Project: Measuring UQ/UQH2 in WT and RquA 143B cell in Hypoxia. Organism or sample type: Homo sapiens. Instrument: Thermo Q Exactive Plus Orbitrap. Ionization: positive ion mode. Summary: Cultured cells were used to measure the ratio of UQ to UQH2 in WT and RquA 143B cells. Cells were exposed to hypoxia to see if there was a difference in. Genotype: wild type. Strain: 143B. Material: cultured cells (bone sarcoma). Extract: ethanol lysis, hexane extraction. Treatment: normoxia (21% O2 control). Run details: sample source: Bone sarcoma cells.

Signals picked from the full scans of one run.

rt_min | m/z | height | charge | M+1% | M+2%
7.97 | 868.790 | 6.0e4 | - | - | -
7.98 | 812.644 | 8.9e4 | - | - | -
7.98 | 797.605 | 5.3e4 | - | - | -
7.98 | 638.622 | 4.5e4 | - | - | -
7.98 | 618.639 | 4.3e4 | - | - | -
7.98 | 867.786 | 9.6e4 | - | - | -
7.98 | 730.537 | 5.5e4 | - | - | -
7.98 | 898.730 | 4.5e4 | - | - | -
7.98 | 840.531 | 4.4e4 | - | - | -
7.99 | 762.852 | 5.2e4 | - | - | -
7.99 | 746.842 | 5.1e4 | - | - | -
7.99 | 733.830 | 4.5e4 | - | - | -
7.99 | 840.516 | 4.1e4 | - | - | -
8.00 | 797.612 | 5.4e4 | - | - | -
8.00 | 797.543 | 4.3e4 | - | - | -
8.01 | 618.637 | 4.7e4 | - | - | -
8.01 | 616.640 | 1.5e5 | - | - | -
8.02 | 812.619 | 8.8e4 | - | - | -
8.02 | 773.581 | 5.6e4 | - | - | -
8.02 | 760.864 | 1.3e5 | 1 | 62 | -
8.02 | 822.541 | 1.0e5 | - | - | -
8.02 | 812.643 | 8.8e4 | - | - | -
8.02 | 771.605 | 6.5e4 | - | - | -
8.02 | 893.689 | 6.2e4 | - | - | -
8.03 | 730.530 | 5.5e4 | - | - | -
8.03 | 743.560 | 4.1e4 | - | - | -
8.04 | 770.602 | 1.3e5 | - | - | -
8.06 | 616.627 | 1.3e5 | 1 | 35 | -
8.06 | 858.749 | 5.3e4 | - | - | -
8.08 | 770.601 | 1.3e5 | 1 | 46 | -
8.08 | 822.519 | 1.1e5 | - | - | -
8.08 | 797.532 | 4.9e4 | - | - | -
8.09 | 773.602 | 4.8e4 | - | - | -
8.09 | 616.627 | 1.2e5 | - | - | -
8.09 | 842.767 | 1.0e5 | - | - | -
8.09 | 857.744 | 9.7e4 | - | - | -
8.10 | 773.582 | 5.2e4 | - | - | -
8.11 | 797.615 | 5.1e4 | - | - | -
8.11 | 618.643 | 4.8e4 | - | - | -
8.13 | 771.604 | 6.5e4 | - | - | -
